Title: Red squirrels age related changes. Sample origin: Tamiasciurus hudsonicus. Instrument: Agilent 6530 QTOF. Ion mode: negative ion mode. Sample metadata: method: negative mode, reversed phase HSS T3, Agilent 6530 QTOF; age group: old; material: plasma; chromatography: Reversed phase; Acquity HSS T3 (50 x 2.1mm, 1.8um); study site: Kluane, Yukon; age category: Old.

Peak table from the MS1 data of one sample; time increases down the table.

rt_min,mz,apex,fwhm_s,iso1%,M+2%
12.85,579.239,1.9e3,5,41,-
12.87,229.143,2.5e3,6,-,-
12.90,706.311,1.9e3,6,39,-
12.91,413.145,4.0e3,4,22,-
12.93,523.219,2.5e3,12,33,-
12.93,577.227,1.7e3,6,39,-
12.94,401.146,5.9e3,5,22,-
12.94,225.072,2.0e3,6,-,-
12.97,201.113,7.4e3,7,-,-
12.97,335.171,6.5e3,5,17,-
12.98,171.102,1.9e3,6,-,-
12.98,173.118,9.0e3,5,11,-
12.98,207.051,1.9e3,104,-,-
12.98,211.097,1.8e3,5,-,-
13.02,179.063,1.9e3,4,-,-
13.04,287.105,2.0e3,11,59,-
13.08,413.173,3.5e3,5,27,-
13.08,423.201,3.3e3,5,31,-
13.10,273.170,8.9e3,5,18,-
13.10,579.241,3.0e3,5,36,-
13.13,575.215,3.6e3,14,38,-
13.13,479.156,4.1e3,5,27,-
13.15,331.149,3.5e3,5,-,-
13.16,445.206,4.2e3,6,27,-
13.16,223.096,1.8e3,5,-,-
13.17,409.131,4.5e3,12,24,-
13.17,223.094,2.3e3,6,24,-
13.17,453.175,1.8e3,6,-,-
13.18,357.156,5.3e3,6,23,-
13.18,415.179,2.1e3,15,-,-
13.18,209.094,2.0e3,10,-,-
13.18,530.277,1.8e3,8,-,-
13.19,537.235,1.1e4,5,28,9
13.20,327.144,2.0e3,6,-,-
13.21,175.023,4.9e3,15,8,-
13.27,217.061,3.1e3,6,-,-
13.27,523.219,1.9e3,8,-,-
13.27,319.138,1.6e3,6,-,-
13.28,227.090,6.2e3,6,13,-
13.28,200.129,5.8e3,5,-,-
13.28,261.170,2.5e3,5,-,-
13.30,273.171,6.1e3,5,-,-
13.30,183.102,5.3e3,6,-,-
13.31,521.202,2.6e3,5,32,-
13.33,213.112,4.1e3,5,12,-
13.33,130.947,1.7e3,7,-,-
13.36,513.269,2.5e3,8,-,-
13.37,557.260,2.7e3,5,33,-
13.38,511.254,4.6e3,7,-,-
13.39,130.951,1.7e3,14,-,-
13.41,205.839,4.0e3,117,-,-
13.41,499.290,2.7e3,5,30,-
13.44,481.172,8.8e3,4,22,5
13.44,291.145,2.1e3,6,-,-
13.47,385.170,3.9e3,16,27,-
13.48,207.836,3.8e3,118,-,-
13.49,505.208,2.3e3,9,25,-
13.50,223.097,2.0e3,6,-,-
13.50,190.930,1.8e3,13,-,-
13.50,242.945,1.7e3,9,-,-
13.52,271.151,2.6e3,4,-,-
13.54,523.219,6.4e3,6,37,-
13.54,394.188,1.7e3,5,-,-
13.55,401.206,5.7e3,4,27,38
13.56,215.869,2.1e3,53,-,-
13.57,411.239,6.9e3,5,29,-
13.58,273.171,7.7e3,6,18,-
13.58,530.279,4.3e3,7,33,11
13.58,313.119,3.1e3,5,26,-
13.58,422.182,1.7e3,5,42,-
13.58,405.192,1.0e4,5,25,-
13.58,229.144,8.5e3,5,15,-
13.59,130.947,1.8e3,11,-,-
13.62,381.158,3.4e3,6,23,-
13.64,169.087,2.5e3,10,-,-
13.64,443.176,2.4e3,11,30,-
13.64,571.230,1.8e3,7,-,-
13.65,173.118,6.3e3,5,10,-
13.65,581.258,3.5e3,6,35,-
13.68,401.168,1.8e3,6,-,-
13.68,199.133,5.1e3,6,-,-
13.68,507.223,3.2e3,10,32,-
13.69,325.129,5.1e3,5,19,-
13.69,231.064,2.6e3,5,-,-
13.71,309.102,3.2e3,8,17,-
13.71,217.047,2.6e3,5,-,-
13.71,149.060,2.2e3,6,-,-
13.71,311.900,1.7e3,8,-,-
13.72,511.255,9.6e3,5,38,-
13.73,253.105,5.6e3,6,-,-
13.73,221.094,1.8e3,5,-,-
13.74,429.212,2.1e3,14,32,-
13.74,309.980,1.7e3,7,-,-
13.75,385.165,4.8e3,5,20,-
13.75,271.155,2.6e3,14,-,-
13.75,243.076,2.3e3,5,-,-
13.75,187.130,1.9e3,7,-,-
13.76,417.177,2.6e3,6,-,-
13.76,523.220,1.6e3,7,31,-
13.78,327.145,5.3e3,5,22,-
13.78,229.144,2.2e3,6,-,-
13.78,525.239,5.8e3,7,34,-
13.79,387.202,1.1e4,8,23,6
13.82,419.229,3.0e3,6,24,-
13.87,303.146,3.6e3,5,17,-
13.87,375.181,3.5e3,11,27,-
13.87,290.142,2.2e3,6,-,-
13.87,134.868,1.8e3,20,-,-
13.88,561.232,2.5e3,6,31,-
13.88,377.195,1.7e3,5,24,-
13.89,342.129,1.7e3,7,-,-
13.91,385.186,9.2e3,5,23,-
13.92,443.174,2.9e3,12,-,-
13.94,205.839,4.0e3,85,-,-
13.94,529.265,1.9e3,6,34,-
13.94,372.148,1.7e3,11,-,-
13.95,273.170,2.3e3,10,18,-
13.96,134.865,1.7e3,12,-,-
13.98,509.239,9.1e3,5,32,-
13.99,215.869,1.8e3,25,-,-
14.00,525.262,2.8e3,11,47,-
14.00,381.227,2.1e3,6,36,-
14.01,263.070,4.5e3,5,20,-
14.01,581.258,3.5e3,5,29,13
14.01,507.222,2.6e3,7,33,-
14.02,225.112,5.0e3,8,-,-
14.03,424.197,4.7e3,8,24,-
14.03,493.154,3.6e3,5,39,-
14.03,475.195,2.8e3,6,30,-
14.03,486.066,2.0e3,5,49,72
14.04,331.191,3.1e3,5,25,-
14.04,197.118,2.1e3,5,-,-
14.04,689.301,1.1e4,8,37,13
14.04,521.204,2.0e3,6,32,-
14.07,335.171,4.2e3,10,24,-
14.07,179.061,1.8e3,3,-,-
14.07,711.279,1.7e3,8,43,-
14.08,229.144,7.1e3,5,14,-
14.08,303.145,1.9e3,4,-,-
14.09,667.334,8.2e3,8,-,-
14.09,709.269,2.5e3,7,36,-
14.11,561.232,8.2e3,5,35,11
14.11,551.203,2.8e3,5,39,45
14.11,385.185,2.6e3,6,-,-
14.11,987.495,1.7e3,4,54,22
14.12,257.819,3.6e3,135,-,-
14.14,431.227,2.5e3,6,22,-
14.14,157.086,4.3e3,6,-,-
14.16,255.822,3.5e3,111,-,-
14.16,349.202,3.2e3,12,23,-
14.17,377.182,3.7e3,5,20,-
14.19,491.122,2.4e3,5,25,-
14.19,491.228,6.1e3,5,34,-
14.19,314.142,2.9e3,6,-,-
14.20,523.220,8.6e3,6,27,-
14.20,273.171,3.4e3,5,14,-
14.20,290.142,2.0e3,5,-,-
14.21,409.187,2.1e3,4,-,-
14.21,134.867,1.8e3,8,-,-
14.22,231.159,2.3e3,5,16,-
14.22,409.182,1.8e3,6,-,-
14.24,320.154,1.7e3,4,-,-
14.24,527.250,2.5e3,13,31,-
14.24,467.242,2.4e3,7,-,-
14.24,229.144,2.0e3,7,-,-
14.25,197.118,4.4e3,5,15,-
14.26,499.289,1.7e3,5,-,-
14.28,183.102,4.7e3,7,13,-
14.28,203.128,3.0e3,6,13,-
14.29,269.140,3.9e3,5,19,-
14.30,668.337,3.3e3,8,-,-
14.30,427.162,2.6e3,6,22,-
14.33,514.284,8.9e3,8,-,-
14.33,524.222,1.7e3,6,-,-
14.34,213.113,1.2e4,5,16,-
14.34,343.141,1.1e4,6,27,8
14.34,246.153,4.6e3,5,18,-
14.35,228.160,1.8e3,5,-,-
14.36,711.285,2.6e3,8,42,-
14.36,134.864,1.8e3,16,-,-
14.37,265.851,1.9e3,84,-,-
14.38,525.255,2.8e3,5,33,-
14.39,327.145,8.7e3,10,19,6
14.39,429.211,3.3e3,5,19,14
14.40,685.272,4.6e3,13,-,-
14.40,577.227,1.8e3,7,24,-
14.42,521.237,3.3e3,6,-,-
14.42,229.144,2.2e3,5,-,-
14.42,180.973,2.1e3,252,-,-
14.43,529.264,1.9e3,8,-,-
14.43,686.275,1.9e3,10,-,-
14.44,335.171,3.7e3,6,23,-
14.45,134.868,1.7e3,10,-,-
14.47,493.244,7.8e3,6,32,13
14.47,173.118,4.8e3,6,19,-
14.47,214.087,2.1e3,5,-,-
14.48,273.171,3.4e3,6,17,-
14.48,525.243,2.9e3,11,-,-
14.48,669.288,2.0e3,5,41,-
14.49,491.227,2.5e3,5,25,-
